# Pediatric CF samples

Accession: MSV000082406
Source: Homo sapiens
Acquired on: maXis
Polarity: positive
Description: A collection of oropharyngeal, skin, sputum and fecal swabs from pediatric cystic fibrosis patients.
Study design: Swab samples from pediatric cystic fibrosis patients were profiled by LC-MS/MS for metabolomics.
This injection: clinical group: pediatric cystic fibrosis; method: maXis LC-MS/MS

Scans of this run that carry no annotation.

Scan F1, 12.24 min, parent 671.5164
high, > 33 % at m/z 387.249 667.783 668.121 668.454 671.521.
mid, 8–33 % at m/z 235.132 263.128 281.137 388.250 667.451 668.784 669.124.
low, ≤ 8 % at m/z 309.278 345.208 359.214 361.237 366.142 369.219 479.379 563.377 602.507 669.517.

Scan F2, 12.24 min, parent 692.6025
high, > 33 % at m/z 255.231 667.789.
mid, 8–33 % at m/z 256.237 283.260 297.278 365.137 377.224 404.237 411.263 667.454 668.115 668.442 689.550.
low, ≤ 8 % at m/z 143.085 226.949 327.228 353.328 361.231 379.267 403.257 632.469 690.531.

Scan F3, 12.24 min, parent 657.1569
high, > 33 % at m/z 309.277.
mid, 8–33 % at m/z 233.172 310.281 505.332 655.531.
low, ≤ 8 % at m/z 101.093 115.076 157.122 166.130 273.208 291.217 311.286 321.243 337.104 369.242 447.290 525.343 559.435 561.353 563.372 653.525 654.539.

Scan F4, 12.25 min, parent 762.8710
high, > 33 % at m/z 117.092 157.121 175.134 233.175 291.219 389.246 447.290 505.338 679.452.
mid, 8–33 % at m/z 186.123 244.164 380.239 438.288 445.299 467.306 467.798 496.321 496.830 525.346 563.372 737.502 759.564.

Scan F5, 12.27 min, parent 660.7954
high, > 33 % at m/z 175.132 233.173 309.277.
mid, 8–33 % at m/z 115.075 117.090 157.122 215.144 231.155 273.200 291.218 310.283 389.244 407.301 425.304 447.291 505.333 506.335 563.375 621.413.
low, ≤ 8 % at m/z 349.256 448.299 658.529.

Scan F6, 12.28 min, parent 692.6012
high, > 33 % at m/z 255.231.
mid, 8–33 % at m/z 256.235 283.260 297.276 667.787 668.122 689.525.
low, ≤ 8 % at m/z 127.108 133.086 152.112 214.171 289.949 295.156 312.289 346.206 366.144 389.301 438.276 467.305 667.452 668.456 690.557.

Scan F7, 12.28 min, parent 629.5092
high, > 33 % at m/z 283.264 345.238 629.515.
mid, 8–33 % at m/z 233.076 284.264 315.155 317.169 319.191 325.193 346.244 627.501.
low, ≤ 8 % at m/z 85.102 137.131 200.951 209.152 283.315 307.258 310.275 344.237 365.143 467.296 627.461.

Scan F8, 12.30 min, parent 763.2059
high, > 33 % at m/z 115.076 117.090 175.132 233.175 273.188 291.218 389.254 445.292 447.294 679.452 761.556 761.609.
mid, 8–33 % at m/z 157.120 186.124 409.264 438.286 467.309 496.327 505.340 563.378 621.418 641.437.

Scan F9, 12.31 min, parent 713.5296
high, > 33 % at m/z 401.230 713.533.
mid, 8–33 % at m/z 77.026 169.052 223.090 309.274 367.361 399.212 402.238 429.271 454.293 644.564 667.779 710.154 710.833 711.480 711.545 711.592.
low, ≤ 8 % at m/z 147.100 224.135 617.578 667.465.

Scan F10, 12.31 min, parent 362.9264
high, > 33 % at m/z 105.033 163.074.
mid, 8–33 % at m/z 90.975 158.963 164.076 243.099.
low, ≤ 8 % at m/z 91.054 105.059 106.040 120.085 125.023 269.302 294.180 361.230.

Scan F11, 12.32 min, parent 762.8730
high, > 33 % at m/z 117.092 157.122 175.133 186.125 215.145 233.174 389.250 447.293 679.455 737.506.
mid, 8–33 % at m/z 99.080 244.167 273.190 291.211 351.226 409.264 438.289 445.288 505.335 525.344 563.369 621.417.

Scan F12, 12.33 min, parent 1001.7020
high, > 33 % at m/z 513.400 557.421 1001.696.
mid, 8–33 % at m/z 99.079 117.094 258.159 294.936 309.274 337.104 396.720 441.362 466.808 477.281 514.409 530.369 627.381 689.505 900.161 997.681 998.719 999.662 999.763.

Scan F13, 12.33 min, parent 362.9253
high, > 33 % at m/z 105.036 163.075.
mid, 8–33 % at m/z 106.037 158.958 164.081 243.094.
low, ≤ 8 % at m/z 139.113 233.104 235.135.

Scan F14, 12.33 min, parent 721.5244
high, > 33 % at m/z 721.524.
mid, 8–33 % at m/z 133.085 135.113 165.127 205.188 215.016 229.189 256.210 337.101 411.364 466.341 479.251 496.835 497.272 609.408 610.396 623.084 668.123 670.446 718.538 719.531 719.614.

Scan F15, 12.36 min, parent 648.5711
high, > 33 % at m/z 337.103.
mid, 8–33 % at m/z 255.232 338.106.

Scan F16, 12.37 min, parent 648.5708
high, > 33 % at m/z 337.103.
mid, 8–33 % at m/z 255.229 338.105.

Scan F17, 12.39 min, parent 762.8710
high, > 33 % at m/z 99.080 115.076 117.090 157.120 175.131 186.125 233.175 244.166 291.216 389.250 447.291 448.296 505.331 526.352 563.377 621.422 679.459 680.460 737.499.
mid, 8–33 % at m/z 273.190 409.765 438.281.

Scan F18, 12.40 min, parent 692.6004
high, > 33 % at m/z 255.231.
mid, 8–33 % at m/z 256.232 283.260 297.276 692.595.
low, ≤ 8 % at m/z 125.095 185.217 236.174 257.237 309.056 311.196 347.157 351.185 377.230 381.111 493.994 505.334 667.793 668.107 668.456 689.541 690.535.

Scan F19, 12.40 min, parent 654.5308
high, > 33 % at m/z 337.102 338.106.
mid, 8–33 % at m/z 369.239 654.535.
low, ≤ 8 % at m/z 343.224 505.323 651.549 652.561.

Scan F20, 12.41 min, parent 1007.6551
high, > 33 % at m/z 513.395 1004.181 1004.681 1005.675 1007.664.
mid, 8–33 % at m/z 253.195 274.196 285.220 309.273 443.340 466.310 470.273 532.858 557.416 646.463 1003.709 1004.783 1005.174.
low, ≤ 8 % at m/z 226.944 249.102 444.827 685.004.

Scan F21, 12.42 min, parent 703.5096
high, > 33 % at m/z 365.132 703.515.
mid, 8–33 % at m/z 226.951 309.275 377.249 701.532.
low, ≤ 8 % at m/z 87.978 133.088 175.169 186.136 201.148 208.074 251.132 359.022 376.249 389.193 403.249 434.283 447.339 591.389 687.496 699.578.

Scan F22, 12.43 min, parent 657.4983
high, > 33 % at m/z 309.274 343.223 654.533 655.524.
mid, 8–33 % at m/z 107.083 133.086 190.172 194.161 216.929 283.261 310.279 339.104 344.238 359.218 361.233 370.246 371.257 373.206 373.236 587.470 653.537 657.505.

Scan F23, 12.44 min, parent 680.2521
high, > 33 % at m/z 337.103 365.135.
mid, 8–33 % at m/z 338.104 366.137.

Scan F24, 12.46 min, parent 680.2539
high, > 33 % at m/z 337.105 365.135.
mid, 8–33 % at m/z 338.106 366.137.
low, ≤ 8 % at m/z 367.141.

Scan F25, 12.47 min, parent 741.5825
high, > 33 % at m/z 739.602 741.584.
mid, 8–33 % at m/z 115.069 151.112 177.158 216.167 226.950 255.225 255.295 256.974 293.206 371.241 397.386 403.279 436.873 453.281 455.314 557.854 738.518.
low, ≤ 8 % at m/z 245.241 296.094 395.246.

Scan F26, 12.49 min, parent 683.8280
high, > 33 % at m/z 175.133 233.171 291.215 338.105 365.131 366.136 367.138 389.249 447.291 505.328.
mid, 8–33 % at m/z 115.077 117.092 157.122 186.122 337.109 339.107 409.262 506.340 563.370 621.419 666.629 679.465.

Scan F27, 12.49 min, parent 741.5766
high, > 33 % at m/z 739.594 741.579.
mid, 8–33 % at m/z 95.085 117.092 121.135 149.088 163.111 175.130 177.132 226.951 230.244 259.126 259.168 277.180 283.275 295.170 307.271 365.125 377.165 399.209 401.235 403.233.

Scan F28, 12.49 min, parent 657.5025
high, > 33 % at m/z 309.275 317.169 343.224 361.232 654.532 655.530.
mid, 8–33 % at m/z 194.196 249.070 249.106 283.258 310.286 319.182 329.238 345.197 371.247 373.236 401.272 451.359 471.394 618.587 653.519 655.485.

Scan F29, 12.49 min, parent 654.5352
high, > 33 % at m/z 337.103 338.105.
mid, 8–33 % at m/z 339.108 654.533.
low, ≤ 8 % at m/z 309.279 317.169 369.236 373.229 651.550 652.525.

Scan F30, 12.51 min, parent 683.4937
high, > 33 % at m/z 115.075 117.090 157.123 175.134 233.173 337.105 365.134 366.137 389.245 447.295 505.327 563.373 621.412 679.452.
mid, 8–33 % at m/z 186.122 291.218 338.110 367.141 387.240 445.275 448.295 496.326.

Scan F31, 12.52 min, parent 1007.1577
high, > 33 % at m/z 1004.189 1004.689 1005.180 1007.151.
mid, 8–33 % at m/z 115.074 175.136 195.115 365.137 409.248 513.384 515.396 557.422 558.419 657.981 679.453 706.633 793.904 1002.219 1002.703 1003.201 1003.732 1003.825.

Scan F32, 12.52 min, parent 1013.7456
high, > 33 % at m/z 115.081 157.118 175.130 186.117 233.173 243.153 273.179 291.216 302.202 329.755 476.339 737.503 911.621 1011.712 1011.804 1013.733.
mid, 8–33 % at m/z 185.113 270.710 661.439 680.454 970.660 1005.232.

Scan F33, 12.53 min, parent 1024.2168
high, > 33 % at m/z 365.136 513.389 1020.217 1024.216.
mid, 8–33 % at m/z 89.062 158.963 177.108 177.126 286.860 366.148 488.326 515.414 557.424 573.885 703.436 814.574 989.662 1018.253 1019.341 1019.698 1021.208 1021.752.

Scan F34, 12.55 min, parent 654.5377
high, > 33 % at m/z 337.104 338.107.
mid, 8–33 % at m/z 654.537.
low, ≤ 8 % at m/z 195.105 309.273 317.167 339.105 343.214 373.263 651.558 652.548.

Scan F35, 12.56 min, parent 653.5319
high, > 33 % at m/z 337.104.
mid, 8–33 % at m/z 338.107 653.531.
low, ≤ 8 % at m/z 339.111 651.553.

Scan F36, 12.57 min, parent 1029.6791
high, > 33 % at m/z 365.135.
mid, 8–33 % at m/z 366.135 1026.195 1026.698 1027.188 1027.702 1029.666.
low, ≤ 8 % at m/z 367.137 422.780 513.395 685.434 1025.725 1028.174.

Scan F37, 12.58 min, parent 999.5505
high, > 33 % at m/z 337.104.
mid, 8–33 % at m/z 338.107 513.391 557.420 685.435.
low, ≤ 8 % at m/z 249.111 293.139 339.115 514.396 558.422 686.437.

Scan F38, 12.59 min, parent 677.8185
high, > 33 % at m/z 337.103 365.135 607.391 663.454.
mid, 8–33 % at m/z 338.107 366.140 551.329 608.391 664.456.
low, ≤ 8 % at m/z 117.093 175.137 233.178 552.330.

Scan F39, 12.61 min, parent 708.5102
high, > 33 % at m/z 365.135 495.268 551.332 607.391 663.452.
mid, 8–33 % at m/z 366.141 552.331 553.338 608.394 664.455 705.562.
low, ≤ 8 % at m/z 151.109 226.950 297.174 337.105 467.313 609.388 665.450 686.800 687.473 705.523 706.561.

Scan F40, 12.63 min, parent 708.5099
high, > 33 % at m/z 365.135 495.265 551.326 607.390 608.390 663.452.
mid, 8–33 % at m/z 366.138 496.269 552.327 664.458 665.453.
low, ≤ 8 % at m/z 337.111 379.251 497.273 609.389 663.385 686.796 687.134 687.461 705.556 706.576 708.512.

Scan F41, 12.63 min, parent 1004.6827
high, > 33 % at m/z 337.104 338.107.
mid, 8–33 % at m/z 339.112 557.419 686.450 1001.696 1002.203 1002.698 1004.677.
low, ≤ 8 % at m/z 233.174 513.390 655.442 687.442 1000.576.

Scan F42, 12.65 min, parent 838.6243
high, > 33 % at m/z 838.633.
mid, 8–33 % at m/z 109.100 115.075 117.093 175.133 233.175 248.165 277.219 291.214 311.294 420.307 447.292 476.324 583.380 621.411 679.448 790.588 795.542 796.553 835.594 836.635 836.715.

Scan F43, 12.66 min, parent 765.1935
high, > 33 % at m/z 115.076 117.089 157.121 175.134 186.123 233.176 380.244 380.755 389.246 438.283 447.292 467.309 496.826 505.334 525.344 563.372 621.427 679.462 680.462 737.499 763.591 765.190.

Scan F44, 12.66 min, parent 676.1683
high, > 33 % at m/z 337.106 365.135 607.391 663.454.
mid, 8–33 % at m/z 366.139 551.326 673.531 674.531.
low, ≤ 8 % at m/z 175.132 226.954 233.175 281.247 291.217 319.208 338.105 389.254 447.293 505.329 621.418 664.456.

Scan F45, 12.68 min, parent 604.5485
high, > 33 % at m/z 255.232 365.133.
mid, 8–33 % at m/z 121.104 175.146 233.111 235.129 256.237 261.151 283.267 337.101 366.138 417.332.
low, ≤ 8 % at m/z 197.080 227.204 244.838 245.148 256.262 257.254 265.190 296.205 518.413 602.409.

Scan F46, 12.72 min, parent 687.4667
high, > 33 % at m/z 685.433 687.465.
mid, 8–33 % at m/z 117.090 175.132 186.123 215.144 233.175 244.163 273.185 380.244 389.250 409.264 438.284 447.290 467.305 505.334 563.375 564.380 621.416 679.453 680.459.
low, ≤ 8 % at m/z 302.204.

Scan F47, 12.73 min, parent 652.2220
high, > 33 % at m/z 337.103.
mid, 8–33 % at m/z 338.106.
low, ≤ 8 % at m/z 255.230.

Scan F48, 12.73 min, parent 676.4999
high, > 33 % at m/z 337.103 365.134.
mid, 8–33 % at m/z 366.137 663.452.
low, ≤ 8 % at m/z 226.949 233.179 281.247 291.216 389.245 551.336 607.394 664.451 673.532 674.572.

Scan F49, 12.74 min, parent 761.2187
high, > 33 % at m/z 117.093 157.121 175.132 215.143 233.174 273.184 291.220 447.293 496.325 505.336 563.372.
mid, 8–33 % at m/z 115.072 186.123 244.166 389.252 409.260 438.290 621.416 679.462 737.504 738.508 759.582.

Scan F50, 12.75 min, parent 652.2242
high, > 33 % at m/z 337.104.
mid, 8–33 % at m/z 338.106.
low, ≤ 8 % at m/z 255.233.

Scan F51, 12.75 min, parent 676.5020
high, > 33 % at m/z 337.103 365.134.
mid, 8–33 % at m/z 366.140 663.454.
low, ≤ 8 % at m/z 226.953 233.170 338.106 447.288 607.385 673.524 674.535.

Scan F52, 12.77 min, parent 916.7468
high, > 33 % at m/z 309.279.
mid, 8–33 % at m/z 310.281 913.690 916.740.
low, ≤ 8 % at m/z 99.080 137.133 175.129 203.178 227.134 311.285 335.301 377.218 438.778 453.845 485.364 572.959 781.590 784.563 840.618 850.800 912.750 914.686.

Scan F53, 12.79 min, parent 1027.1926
high, > 33 % at m/z 365.132 1024.221.
mid, 8–33 % at m/z 513.392 557.425 1023.707 1024.742 1025.222 1025.684 1027.190.
low, ≤ 8 % at m/z 150.101 226.949 232.901 273.188 308.716 319.135 332.153 366.130 367.134 377.241 466.328 487.413 714.527.

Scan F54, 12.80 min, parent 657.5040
high, > 33 % at m/z 317.171 654.533.
mid, 8–33 % at m/z 205.057 216.921 220.104 226.949 303.008 307.257 308.271 309.274 318.175 324.116 337.100 343.235 344.185 345.201 359.209 361.232 375.248 653.521 655.480 655.528.

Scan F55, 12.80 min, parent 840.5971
high, > 33 % at m/z 175.131 838.634.
mid, 8–33 % at m/z 117.089 157.123 245.188 277.111 280.263 282.187 343.237 362.924 363.905 367.258 409.270 447.281 479.996 525.343 525.843 563.363 836.704 837.616 837.692 837.745.

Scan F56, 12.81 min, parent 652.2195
high, > 33 % at m/z 337.102.
mid, 8–33 % at m/z 338.107.
low, ≤ 8 % at m/z 339.111.

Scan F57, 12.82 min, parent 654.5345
high, > 33 % at m/z 337.104 338.106.
mid, 8–33 % at m/z 317.171 654.535.
low, ≤ 8 % at m/z 183.103 277.181 295.188 307.262 651.552 652.549.

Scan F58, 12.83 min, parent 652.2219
high, > 33 % at m/z 337.103.
mid, 8–33 % at m/z 338.107.
low, ≤ 8 % at m/z 255.230.

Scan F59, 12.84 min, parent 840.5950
high, > 33 % at m/z 117.093 175.134 838.635.
mid, 8–33 % at m/z 115.079 157.122 176.114 215.144 233.175 304.218 337.242 389.247 430.906 438.792 447.283 505.337 558.417 621.408 679.465 680.620 706.635 837.613 837.705.

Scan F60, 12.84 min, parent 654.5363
high, > 33 % at m/z 337.103 338.105.
mid, 8–33 % at m/z 317.174 651.546 654.536.
low, ≤ 8 % at m/z 195.100 277.177 307.264 345.202.
